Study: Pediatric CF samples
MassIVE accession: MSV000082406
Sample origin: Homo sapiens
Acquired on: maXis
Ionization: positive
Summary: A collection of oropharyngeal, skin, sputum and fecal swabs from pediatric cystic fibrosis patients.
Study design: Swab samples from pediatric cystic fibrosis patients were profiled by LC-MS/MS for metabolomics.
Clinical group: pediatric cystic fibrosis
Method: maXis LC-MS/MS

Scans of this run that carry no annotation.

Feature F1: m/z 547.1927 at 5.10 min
strong, above 10% of base peak: 233.078, 337.104, 338.106 | weak, below 10%: 261.102

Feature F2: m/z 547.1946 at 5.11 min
strong, above 10% of base peak: 233.076, 337.104, 338.107

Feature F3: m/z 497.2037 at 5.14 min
strong, above 10% of base peak: 259.093, 260.095, 261.109, 262.112 | weak, below 10%: 175.113, 317.134, 377.158, 437.180

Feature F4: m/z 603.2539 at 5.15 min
strong, above 10% of base peak: 259.093, 261.108, 365.135, 366.140 | weak, below 10%: 367.133

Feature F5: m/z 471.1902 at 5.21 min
strong, above 10% of base peak: 227.058, 233.077, 245.071, 261.107, 262.112, 263.080, 301.094, 471.188 | weak, below 10%: 91.050, 135.079, 145.019, 158.163, 181.053, 209.043, 213.047, 214.047, 234.078, 241.079, 245.137, 254.162, 259.092, 263.122, 263.169, 264.084, 273.065, 275.081, 280.147, 284.099, 285.095, 294.210, 319.108, 320.114, 345.072, 351.142, 373.241, 406.987

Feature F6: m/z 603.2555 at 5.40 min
strong, above 10% of base peak: 261.111, 365.136, 366.134 | weak, below 10%: 215.021, 219.066, 244.099, 291.088, 308.996, 334.212, 337.107, 365.217

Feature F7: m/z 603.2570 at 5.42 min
strong, above 10% of base peak: 261.110, 337.102, 365.135, 366.139 | weak, below 10%: 211.077, 233.119, 235.084, 259.096, 262.111, 291.155, 291.191, 367.141, 601.330

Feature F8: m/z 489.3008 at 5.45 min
strong, above 10% of base peak: 261.108, 277.178, 279.156, 489.302 | weak, below 10%: 97.068, 109.098, 133.096, 134.114, 160.102, 163.048, 164.914, 180.092, 189.108, 209.027, 219.011, 227.135, 245.075, 247.203, 249.103, 251.153, 253.125, 259.096, 274.901, 282.142, 330.134, 365.244, 367.180, 373.144, 375.111, 380.105, 383.190, 387.203, 419.273, 429.277, 472.240, 473.276

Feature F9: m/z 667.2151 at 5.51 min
strong, above 10% of base peak: 337.103, 338.105, 353.098, 354.102 | weak, below 10%: 335.216, 355.102, 549.232, 609.249

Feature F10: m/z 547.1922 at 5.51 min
strong, above 10% of base peak: 233.075, 337.103, 338.110 | weak, below 10%: 261.113, 307.189, 365.135

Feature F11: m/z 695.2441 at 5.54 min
strong, above 10% of base peak: 353.099, 354.103, 365.133, 366.138 | weak, below 10%: 337.098, 355.105

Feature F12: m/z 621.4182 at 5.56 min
strong, above 10% of base peak: 353.097, 621.417 | weak, below 10%: 104.109, 117.093, 149.057, 193.116, 194.048, 197.142, 213.080, 243.138, 244.982, 261.111, 277.176, 289.105, 291.118, 293.170, 305.173, 305.202, 307.148, 307.193, 337.108, 345.185, 347.985, 365.010, 386.989, 431.238, 438.991, 451.047, 463.529, 469.202, 470.219, 492.028, 498.978, 527.449, 571.090, 619.445

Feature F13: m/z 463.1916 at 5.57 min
strong, above 10% of base peak: 149.058, 215.019, 251.123, 261.108, 341.153, 463.192 | weak, below 10%: 136.912, 179.008, 201.130, 210.105, 223.060, 230.108, 230.989, 231.012, 240.912, 241.097, 245.097, 262.107, 263.131, 281.139, 289.140, 295.038, 301.185, 306.171, 310.113, 334.934, 356.100, 356.778, 370.289, 400.127, 402.327, 412.991, 430.336, 431.255, 459.065, 461.250

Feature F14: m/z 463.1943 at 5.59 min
strong, above 10% of base peak: 347.106, 463.193 | weak, below 10%: 105.033, 131.033, 140.086, 149.060, 149.128, 151.071, 198.938, 201.038, 203.087, 211.078, 213.110, 223.150, 224.092, 233.076, 233.149, 234.077, 236.971, 244.956, 246.094, 253.075, 253.922, 276.189, 292.168, 296.911, 297.051, 299.235, 321.192, 328.936, 348.109, 389.189, 395.083, 460.251, 460.359, 461.161

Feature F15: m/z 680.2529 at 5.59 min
strong, above 10% of base peak: 337.105, 353.097, 365.134, 366.140 | weak, below 10%: 338.103, 367.111, 367.133

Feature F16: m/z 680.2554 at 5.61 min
strong, above 10% of base peak: 337.104, 338.104, 353.098, 365.135, 366.137 | weak, below 10%: 354.100

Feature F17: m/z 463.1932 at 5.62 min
strong, above 10% of base peak: 347.108, 463.194 | weak, below 10%: 83.083, 105.038, 147.080, 150.061, 163.078, 174.054, 191.068, 195.094, 195.124, 208.929, 209.937, 214.918, 216.002, 227.095, 231.135, 233.078, 241.126, 261.119, 269.115, 280.262, 283.120, 285.053, 286.963, 303.980, 305.149, 311.049, 337.101, 348.127, 357.039, 375.063, 377.233, 379.072, 415.056, 445.242

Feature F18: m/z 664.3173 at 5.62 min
strong, above 10% of base peak: 335.219, 337.103, 338.105, 353.099, 354.101 | weak, below 10%: 227.142, 321.202, 337.155, 337.201, 365.136

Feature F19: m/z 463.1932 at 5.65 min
strong, above 10% of base peak: 233.076, 243.076, 347.111, 463.194 | weak, below 10%: 109.098, 112.073, 123.041, 132.043, 145.046, 149.060, 150.936, 157.082, 164.089, 175.148, 213.097, 213.156, 215.021, 215.063, 221.081, 229.075, 234.071, 240.088, 244.091, 247.085, 249.117, 257.163, 292.028, 302.193, 307.035, 311.048, 340.188, 348.108, 349.220, 349.419, 423.049, 460.221

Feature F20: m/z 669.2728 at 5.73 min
strong, above 10% of base peak: 157.107, 227.141, 287.163, 337.102, 338.106, 339.255, 353.100, 354.105, 365.140, 429.186, 489.218, 549.228, 550.241, 609.253, 610.253, 669.264 | weak, below 10%: 109.062, 132.085, 163.075, 169.087, 187.103, 231.068, 259.167, 269.131, 315.031, 331.040, 353.220, 369.160, 423.093, 441.238, 463.980, 486.651, 502.656, 577.106, 611.266, 655.003

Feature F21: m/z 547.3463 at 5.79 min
strong, above 10% of base peak: 337.103, 338.109, 547.350 | weak, below 10%: 233.077, 545.351

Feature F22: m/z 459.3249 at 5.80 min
strong, above 10% of base peak: 128.069, 229.061, 459.327 | weak, below 10%: 123.058, 133.086, 134.087, 135.080, 149.062, 159.065, 163.154, 196.187, 201.100, 207.095, 213.039, 215.080, 217.089, 223.053, 233.079, 250.166, 251.015, 261.129, 277.082, 286.067, 291.149, 292.088, 292.217, 297.128, 301.182, 317.199, 340.131, 353.189, 355.246, 368.211, 378.176, 389.083, 399.076

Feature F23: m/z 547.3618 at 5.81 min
strong, above 10% of base peak: 233.080, 337.103, 338.107 | weak, below 10%: 381.153

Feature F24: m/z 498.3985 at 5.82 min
strong, above 10% of base peak: 233.090, 261.109 | weak, below 10%: 98.986, 105.031, 125.000, 132.061, 151.138, 157.104, 168.975, 177.052, 232.086, 233.165, 234.077, 245.117, 251.132, 259.077, 267.013, 269.134, 289.106, 301.014, 306.160, 335.187, 337.095, 359.175, 373.300, 375.042, 378.109, 378.664, 381.086, 412.963, 429.163, 439.183, 442.968, 460.917, 462.464, 495.280

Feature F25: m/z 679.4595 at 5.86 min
strong, above 10% of base peak: 337.102, 365.135, 366.139, 679.459 | weak, below 10%: 338.106, 367.145

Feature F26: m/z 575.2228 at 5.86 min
strong, above 10% of base peak: 261.107, 337.103, 338.106, 365.135, 366.137 | weak, below 10%: 262.108, 335.087

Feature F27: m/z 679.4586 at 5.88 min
strong, above 10% of base peak: 337.105, 338.105, 365.134, 366.139, 679.460

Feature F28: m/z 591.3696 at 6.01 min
strong, above 10% of base peak: 153.093, 213.115, 233.076, 245.132, 261.110, 275.166, 277.180, 307.096, 337.106, 338.107, 381.126, 589.385, 591.373 | weak, below 10%: 91.051, 107.088, 121.071, 142.942, 192.069, 205.084, 227.128, 241.076, 250.058, 251.137, 307.229, 317.191, 333.082, 336.156, 341.091, 353.223, 383.135, 401.178, 403.221, 406.451, 432.763, 495.262, 545.372

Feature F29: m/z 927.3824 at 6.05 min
strong, above 10% of base peak: 867.361, 923.018, 924.016, 927.382 | weak, below 10%: 221.115, 261.110, 264.091, 277.178, 278.145, 284.860, 288.175, 337.097, 339.192, 365.207, 370.095, 375.184, 426.231, 481.328, 483.238, 549.540, 553.286, 554.903, 585.350, 603.979, 613.302, 635.982, 657.289, 659.026, 662.353, 738.176, 741.277, 785.758, 807.328, 820.660, 868.366, 924.081

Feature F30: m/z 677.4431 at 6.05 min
strong, above 10% of base peak: 337.104, 365.098, 365.134, 366.135, 677.443 | weak, below 10%: 149.058, 335.219, 338.111
